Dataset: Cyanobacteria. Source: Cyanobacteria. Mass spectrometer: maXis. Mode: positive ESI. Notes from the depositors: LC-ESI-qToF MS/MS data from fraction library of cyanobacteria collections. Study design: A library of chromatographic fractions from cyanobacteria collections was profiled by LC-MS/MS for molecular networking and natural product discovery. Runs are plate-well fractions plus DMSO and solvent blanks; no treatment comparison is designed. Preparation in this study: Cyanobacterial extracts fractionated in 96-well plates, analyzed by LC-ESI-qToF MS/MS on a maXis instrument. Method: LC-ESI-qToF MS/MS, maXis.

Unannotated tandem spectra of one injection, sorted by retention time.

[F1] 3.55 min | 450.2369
m/z (Th)	height
180.0860	856
252.9682	809
298.0616	824
365.1417	872
381.6790	999
383.0564	856
387.8186	983
393.8097	919
394.4023	840
402.2178	856

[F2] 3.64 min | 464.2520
m/z (Th)	height
190.9040	736
204.9326	929
219.0960	999
297.1352	788
328.9449	876
336.0930	754
349.1682	964
387.1140	788
393.0643	806
428.2341	893

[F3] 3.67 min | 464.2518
m/z (Th)	height
223.1258	727
251.9154	711
255.1409	863
280.9819	802
289.9177	711
331.1569	999
336.8445	757
369.3250	727
420.9972	742
461.1265	848

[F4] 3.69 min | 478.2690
m/z (Th)	height
335.1265	485
336.8700	543
343.0779	495
364.1917	669
411.8930	504
433.2064	485
457.2163	514
475.2832	495
476.2656	999
476.2988	601

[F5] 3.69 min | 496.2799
m/z (Th)	height
226.9496	458
244.0939	325
331.9902	363
340.8848	420
423.7494	299
478.2371	420
479.2336	515
480.2231	458
493.2339	541
494.2195	999

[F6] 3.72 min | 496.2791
m/z (Th)	height
123.0798	109
165.9958	134
331.9940	109
359.0834	117
365.1362	115
435.8322	136
478.2286	145
479.2242	132
480.2527	175
494.2216	999

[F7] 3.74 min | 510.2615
m/z (Th)	height
254.0582	336
327.0478	383
336.0581	457
350.0758	323
460.1944	413
462.1911	336
492.2110	999
493.2194	332
508.1840	822
508.2414	332

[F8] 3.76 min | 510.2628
m/z (Th)	height
232.0927	660
260.0900	798
295.0594	715
312.0709	678
336.0602	587
384.2337	587
422.2035	578
438.6785	587
492.2202	935
508.1954	999

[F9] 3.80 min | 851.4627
m/z (Th)	height
288.9222	56
318.2879	45
437.1343	45
437.1920	999
438.1967	438
439.2014	127
449.1253	47
599.1320	49
676.2394	51
767.6970	56

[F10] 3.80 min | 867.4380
m/z (Th)	height
438.1945	76
450.2043	85
452.2097	91
453.1648	999
454.1724	241
455.1693	122
456.1742	91
811.8142	46

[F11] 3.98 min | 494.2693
m/z (Th)	height
183.0790	100
332.6539	95
342.8382	106
350.0865	117
408.1773	102
408.8932	106
415.2714	106
424.8922	98
466.2321	106
492.2083	999

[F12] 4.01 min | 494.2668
m/z (Th)	height
288.9243	171
290.9218	65
335.9542	67
350.8903	93
361.9018	75
401.4877	72
427.3779	62
462.0366	75
469.9919	79
492.2115	999

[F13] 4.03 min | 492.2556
m/z (Th)	height
136.9037	623
157.0674	701
192.9471	649
237.0392	675
288.0743	636
332.2260	649
404.1633	675
441.5037	714
478.2325	922
490.5341	999

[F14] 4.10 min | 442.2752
m/z (Th)	height
155.0344	81
166.0861	85
183.0198	103
207.8141	85
218.0591	123
288.9205	77
298.8900	82
410.2087	999
411.2156	410
412.2060	364

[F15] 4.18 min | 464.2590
m/z (Th)	height
206.9341	320
233.9118	328
243.9414	395
259.0361	320
328.8280	358
383.6550	395
394.6617	388
394.8672	455
426.2213	335
462.2118	999

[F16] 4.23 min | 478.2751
m/z (Th)	height
172.9537	189
202.0230	181
257.9932	293
304.8915	181
380.8851	208
385.9973	204
404.1463	197
448.1587	204
475.7498	216
476.2164	999

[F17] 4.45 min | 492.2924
m/z (Th)	height
144.0900	519
191.0696	509
239.0350	528
288.9221	672
370.8640	519
381.8579	519
403.1721	490
411.2794	557
419.1780	490
490.2818	999

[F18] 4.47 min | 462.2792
m/z (Th)	height
136.0737	879
169.1804	959
219.0933	879
292.2093	899
293.7147	939
335.2248	859
354.0780	939
382.9509	879
427.2582	959
435.7732	999

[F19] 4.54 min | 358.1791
m/z (Th)	height
155.0488	190
155.0835	193
186.0322	999
220.9469	193
244.0810	514
280.0023	203
288.9265	190
304.0103	190
314.1869	183
328.6737	190

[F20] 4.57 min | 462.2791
m/z (Th)	height
462.2396	999

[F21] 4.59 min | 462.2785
m/z (Th)	height
462.2392	999

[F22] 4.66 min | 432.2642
m/z (Th)	height
101.9546	686
160.0446	746
195.1264	602
284.7750	650
304.1104	999
337.9531	614
345.2350	734
346.1710	626
354.8848	650
370.9492	614

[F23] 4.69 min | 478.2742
m/z (Th)	height
383.8717	906
476.2138	985
476.7328	999

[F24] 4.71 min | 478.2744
m/z (Th)	height
475.2236	801
475.7234	953
476.2255	999
476.7247	946

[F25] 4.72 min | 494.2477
m/z (Th)	height
181.0900	79
253.1815	90
298.1658	103
342.4233	81
357.1412	75
377.9261	83
417.7014	87
427.0500	107
434.0526	79
492.2463	999

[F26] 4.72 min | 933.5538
m/z (Th)	height
478.2345	999
479.2369	206
480.2316	257
481.2335	63

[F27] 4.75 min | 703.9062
m/z (Th)	height
424.2239	213
432.1996	116
438.1740	173
475.2260	915
475.7272	652
476.2236	999
476.7261	411
477.2245	297
477.7267	183
494.1964	170

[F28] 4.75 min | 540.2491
m/z (Th)	height
262.1483	228
294.1728	258
342.1530	237
392.2105	235
432.2007	224
438.1707	288
494.2003	999
495.1980	230
496.1942	487
497.2079	220

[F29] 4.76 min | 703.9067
m/z (Th)	height
424.2258	262
438.1675	125
456.2527	117
458.2455	109
475.2248	999
475.7260	741
476.2248	919
476.7247	486
477.2227	259
494.1959	157

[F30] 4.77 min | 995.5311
m/z (Th)	height
432.1984	346
438.1706	680
439.1755	195
478.2305	406
494.1964	695
495.1975	172
540.2040	999
541.2056	349
542.2016	308
543.2098	199

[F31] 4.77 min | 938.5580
m/z (Th)	height
478.2336	999
479.2365	511
480.2318	989
481.2341	247
482.2352	46

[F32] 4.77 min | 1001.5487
m/z (Th)	height
440.1669	130
478.2320	999
479.2368	291
480.2293	360
481.2320	125
496.1978	97
541.2018	120
542.2022	165
543.2081	113
546.2179	109

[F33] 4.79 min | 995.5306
m/z (Th)	height
432.1964	444
438.1683	489
440.1732	193
456.1810	136
478.2292	641
494.1949	509
495.1959	141
540.2015	999
541.2045	377
542.1992	468

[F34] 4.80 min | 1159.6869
m/z (Th)	height
475.2226	999
475.7267	897
476.2236	871
476.7259	627
477.2238	345
702.8434	256
703.3426	213
703.8441	439
704.3427	355
704.8397	259

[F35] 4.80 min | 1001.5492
m/z (Th)	height
439.1739	65
478.2320	999
479.2357	280
480.2277	325
481.2308	94
496.1916	78
540.2007	134
541.2012	62
542.2011	124
546.2178	72

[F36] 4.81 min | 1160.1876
m/z (Th)	height
475.2252	999
475.7277	624
476.2240	936
476.7248	435
477.2231	275
702.8450	277
703.3484	244
703.8446	412
704.3457	351
704.8454	190

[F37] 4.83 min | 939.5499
m/z (Th)	height
478.2342	667
479.2375	333
480.2327	999
481.2348	340
482.2365	52

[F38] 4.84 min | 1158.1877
m/z (Th)	height
475.2248	999
475.7274	555
476.2239	635
476.7249	417
477.2231	211
702.8465	260
703.3480	220
703.8466	325
704.3469	207
704.8456	199

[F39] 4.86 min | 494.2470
m/z (Th)	height
111.8861	179
193.0227	165
256.0809	136
261.1176	162
383.1670	159
390.3361	136
452.2236	179
491.2242	185
492.1950	179
492.2447	999

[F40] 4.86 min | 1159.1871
m/z (Th)	height
475.2237	999
475.7240	670
476.2228	921
476.7236	334
477.2235	256
702.8458	342
703.3481	241
703.8439	398
704.3439	359
704.8443	275

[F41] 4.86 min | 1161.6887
m/z (Th)	height
475.2245	999
475.7242	517
476.2228	769
476.7249	338
477.2222	201
702.8448	239
703.3482	288
703.8456	323
704.3436	418
704.8416	217

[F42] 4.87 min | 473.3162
m/z (Th)	height
280.1592	367
294.1711	243
312.1831	245
424.2246	975
425.2296	244
426.2207	328
438.1725	456
456.2495	999
457.2488	475
458.2455	397

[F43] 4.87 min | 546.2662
m/z (Th)	height
108.0798	73
288.0740	69
332.1659	66
397.1036	66
456.2482	69
478.2327	999
479.2341	495
480.2312	469
497.1823	61
498.2008	66

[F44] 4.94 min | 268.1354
m/z (Th)	height
137.0578	133
165.0559	144
193.0125	138
223.1045	224
227.0241	138
230.1179	208
239.1225	244
248.1036	999
257.1096	615
262.1531	165

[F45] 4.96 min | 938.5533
m/z (Th)	height
478.2342	999
479.2371	577
480.2320	875
481.2338	279

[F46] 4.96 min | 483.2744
m/z (Th)	height
480.2314	999
481.2346	630

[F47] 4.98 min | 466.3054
m/z (Th)	height
107.0505	452
262.0650	539
412.3974	512
433.2555	469
436.2083	573
438.2362	999
440.6761	530
452.7251	556
456.2487	600
464.2408	756

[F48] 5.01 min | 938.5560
m/z (Th)	height
478.2330	886
479.2365	531
480.2308	999
481.2332	260
482.2332	73

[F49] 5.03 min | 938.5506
m/z (Th)	height
478.2327	866
479.2365	686
480.2305	999
481.2326	274
482.2409	71

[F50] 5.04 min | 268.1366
m/z (Th)	height
176.0495	285
210.0798	357
213.0639	266
239.1227	742
248.1021	490
249.1091	285
257.1073	999
258.1119	361
259.0984	271
262.1441	376

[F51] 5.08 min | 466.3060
m/z (Th)	height
135.0811	702
151.0428	715
307.0742	702
345.1151	769
346.9362	890
424.2323	755
438.2421	945
442.1989	999
458.1268	729
464.2350	904

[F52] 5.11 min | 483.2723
m/z (Th)	height
480.2309	999
481.2321	782

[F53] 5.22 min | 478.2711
m/z (Th)	height
476.2254	999

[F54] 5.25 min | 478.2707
m/z (Th)	height
478.2345	999

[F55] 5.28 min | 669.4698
m/z (Th)	height
243.1251	675
281.9068	553
331.1788	581
331.9216	608
357.9796	729
475.2315	837
478.2311	999
559.2989	594
570.8356	581
640.7148	594

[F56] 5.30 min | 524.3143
m/z (Th)	height
136.0777	670
145.0174	684
155.9614	643
173.0138	629
185.0412	725
288.9227	670
410.8603	752
416.0434	629
438.2578	862
494.2400	999

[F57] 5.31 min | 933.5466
m/z (Th)	height
158.9678	54
226.9469	62
478.2328	999
479.2347	354
480.0938	54
480.2291	424
480.3103	47
481.2343	171
843.9745	45
891.3895	48

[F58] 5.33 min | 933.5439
m/z (Th)	height
161.1078	55
292.1182	49
395.8115	49
399.1678	52
429.3109	53
478.2327	999
479.2320	583
480.2304	322
481.2353	170
841.8788	52

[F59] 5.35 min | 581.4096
m/z (Th)	height
243.1351	945
251.1305	999
378.9059	856
379.9330	821
409.8698	803
475.1982	945
487.9532	874
527.7986	856
548.1563	892
561.1185	910

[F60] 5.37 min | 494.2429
m/z (Th)	height
141.0626	477
234.9001	410
242.2735	641
242.8840	373
290.9363	388
314.6787	380
350.8957	485
356.9011	447
392.8209	388
492.2452	999
